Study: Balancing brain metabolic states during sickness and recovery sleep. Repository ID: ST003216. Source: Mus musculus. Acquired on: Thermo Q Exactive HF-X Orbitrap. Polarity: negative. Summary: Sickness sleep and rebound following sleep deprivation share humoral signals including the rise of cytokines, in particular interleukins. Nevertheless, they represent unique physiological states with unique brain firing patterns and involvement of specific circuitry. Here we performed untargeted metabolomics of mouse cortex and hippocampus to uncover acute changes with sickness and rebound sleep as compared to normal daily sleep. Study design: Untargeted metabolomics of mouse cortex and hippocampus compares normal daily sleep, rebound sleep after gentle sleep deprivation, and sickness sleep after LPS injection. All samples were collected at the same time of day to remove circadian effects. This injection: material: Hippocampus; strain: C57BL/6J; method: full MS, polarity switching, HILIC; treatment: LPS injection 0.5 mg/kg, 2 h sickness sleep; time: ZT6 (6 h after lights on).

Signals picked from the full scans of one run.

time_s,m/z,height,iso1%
1001,94.990,2.9e6,-
1001,372.902,2.4e6,-
1001,175.960,1.6e6,-
1003,121.029,4.1e6,-
1003,196.939,3.4e6,2
1003,171.139,1.6e6,-
1003,174.961,1.2e6,-
1003,394.884,4.2e5,-
1003,174.973,3.0e5,-
1003,721.827,2.7e5,-
1004,129.092,2.4e6,-
1006,101.061,4.2e6,-
1006,138.020,3.7e6,-
1006,84.009,1.5e6,4
1006,157.949,4.0e5,-
1008,176.961,1.8e6,-
1008,174.960,1.1e6,-
1008,724.833,4.1e5,-
1008,570.849,3.2e5,-
1008,83.025,3.1e5,-
1008,350.931,2.7e5,-
1008,87.732,2.7e5,-
1009,89.024,8.7e5,-
1013,152.035,6.2e5,-
1013,191.020,5.2e5,-
1017,219.175,3.1e6,-
1017,352.925,9.1e5,-
1017,89.024,8.6e5,-
1017,272.924,7.6e5,-
1017,158.950,4.3e5,-
1018,138.020,3.5e6,-
1018,78.959,3.5e6,-
1018,548.867,1.9e6,-
1018,174.962,8.2e5,-
1018,318.858,3.0e5,-
1020,115.076,4.6e6,-
1020,157.123,4.3e6,-
1022,143.108,3.1e6,-
1022,174.976,9.3e5,-
1023,87.045,3.2e6,-
1024,156.942,3.2e5,-
1024,156.929,2.7e5,-
1025,73.029,1.9e6,-
1026,174.953,1.1e6,-
1029,138.020,3.5e6,-
1029,350.908,2.7e5,-
1030,176.961,1.6e6,-
1031,219.175,3.2e6,-
1031,129.092,2.4e6,-
1031,238.892,1.4e6,-
1031,174.937,9.5e5,-
1032,196.939,2.8e6,-
1033,115.076,4.4e6,-
1033,121.029,4.1e6,-
1033,128.035,3.7e6,-
1033,89.024,8.3e5,-
1034,219.175,3.1e6,-
1034,216.925,6.6e5,-
1034,80.965,2.6e5,-
1035,143.108,3.2e6,-
1035,174.952,1.1e6,-
1035,156.942,2.7e5,-
1036,101.061,3.9e6,-
1038,78.959,3.5e6,-
1038,138.020,3.4e6,-
1038,174.975,9.5e5,-
1040,73.029,1.8e6,-
1042,128.035,3.7e6,-
1043,101.061,4.0e6,-
1044,94.981,4.4e6,-
1044,93.034,3.9e6,-
1044,143.108,3.3e6,-
1044,129.092,2.4e6,-
1045,115.076,4.6e6,-
1045,121.029,4.2e6,-
1045,87.045,3.1e6,-
1045,73.029,1.8e6,-
1047,219.175,3.0e6,-
1048,174.962,7.0e5,-
1051,89.024,1.0e6,-
1051,87.731,3.5e5,-
1053,101.061,4.1e6,-
1053,93.034,4.0e6,-
1053,174.961,1.1e6,-
1053,93.001,9.8e5,-
1053,156.962,2.9e5,-
1053,276.880,2.7e5,-
1054,94.981,4.6e6,-
1054,143.108,3.2e6,-
1054,176.961,1.6e6,-
1054,89.024,8.6e5,-
1054,350.933,3.2e5,-
1056,73.029,1.9e6,-
1057,174.952,1.1e6,-
1057,350.908,2.9e5,-
1058,87.045,3.2e6,-
1059,101.061,4.2e6,-
1059,138.020,3.7e6,-
1059,116.928,7.7e5,-
1061,94.991,2.2e6,-
1061,171.139,1.6e6,-
1061,89.024,9.9e5,-
1061,174.963,3.0e5,-
1062,157.123,4.4e6,-
1063,115.076,4.6e6,-
1063,101.024,6.1e5,-
1065,176.961,1.6e6,-
1066,174.976,9.3e5,-
1067,101.061,4.3e6,-
1067,121.029,4.3e6,-
1067,219.175,3.4e6,-
1067,78.959,3.3e6,-
1067,129.092,2.7e6,-
1067,372.890,6.0e5,-
1067,156.950,2.9e5,-
1068,332.910,4.0e5,-
1069,96.970,1.8e6,-
1072,94.981,3.9e6,-
1072,94.991,2.0e6,-
1074,129.092,2.3e6,-
1074,166.994,1.1e6,-
1075,93.001,9.9e5,-
1075,116.928,7.8e5,-
1077,121.029,4.2e6,-
1077,174.952,1.2e6,-
1077,174.938,8.5e5,-
1077,350.909,3.1e5,-
1078,157.123,4.6e6,-
1078,87.045,3.2e6,-
1078,196.939,2.3e6,-
1078,176.961,1.7e6,-
1080,143.108,3.4e6,-
1080,129.092,2.5e6,-
1080,73.029,1.9e6,-
1080,351.924,9.2e5,-
1080,156.948,8.5e5,-
1080,374.866,6.0e5,-
1080,156.951,3.2e5,-
1080,527.888,3.0e5,-
1081,101.061,4.2e6,-
1081,93.034,4.0e6,-
1081,138.020,3.6e6,-
1081,219.175,3.1e6,-
1081,89.024,1.0e6,-
1081,101.024,5.8e5,-
1081,550.830,5.3e5,-
1083,94.993,4.6e5,-
1085,73.029,1.9e6,-
1085,171.139,1.6e6,-
1086,128.035,4.4e6,-
1087,73.029,1.9e6,-
1087,112.052,1.8e6,-
1087,176.961,1.6e6,-
1087,702.849,7.7e5,-
1087,165.019,4.0e5,-
1088,115.076,4.4e6,-
1088,358.906,4.7e5,-
1088,256.871,4.2e5,-
1089,116.928,8.5e5,-
1089,93.001,8.5e5,-
1091,174.943,2.8e5,-
1091,350.909,2.6e5,-
1092,156.942,3.3e5,-
1093,93.034,4.3e6,-
1093,121.029,4.2e6,-
1093,138.020,3.7e6,-
1093,143.108,3.3e6,-
1093,87.045,3.1e6,-
1093,129.092,2.5e6,-
1093,73.029,1.9e6,-
1093,174.041,1.4e6,-
1093,101.024,7.1e5,-
1093,548.854,4.7e5,-
1093,528.889,3.3e5,-
1094,128.035,4.4e6,-
1094,94.991,2.2e6,-
1094,176.961,1.6e6,-
1094,89.024,1.1e6,-
1095,214.937,9.9e5,-
1097,171.139,1.5e6,-
1097,84.009,1.3e6,6
1097,726.794,1.2e6,-
1098,157.123,4.5e6,-
1098,94.981,4.3e6,-
1098,101.061,4.0e6,-
1098,89.024,9.5e5,-
1100,128.035,4.2e6,-
1100,96.970,1.9e6,-
1100,179.056,1.1e6,-
1100,174.962,8.4e5,-
1102,93.034,3.8e6,-
1102,174.976,7.5e5,-
1103,73.029,1.8e6,-
1103,174.938,8.6e5,-
1104,128.035,4.6e6,-
1106,174.041,1.9e6,-
1106,171.139,1.5e6,-
1106,112.052,1.5e6,-
1107,157.123,4.5e6,-
1109,138.020,3.5e6,-
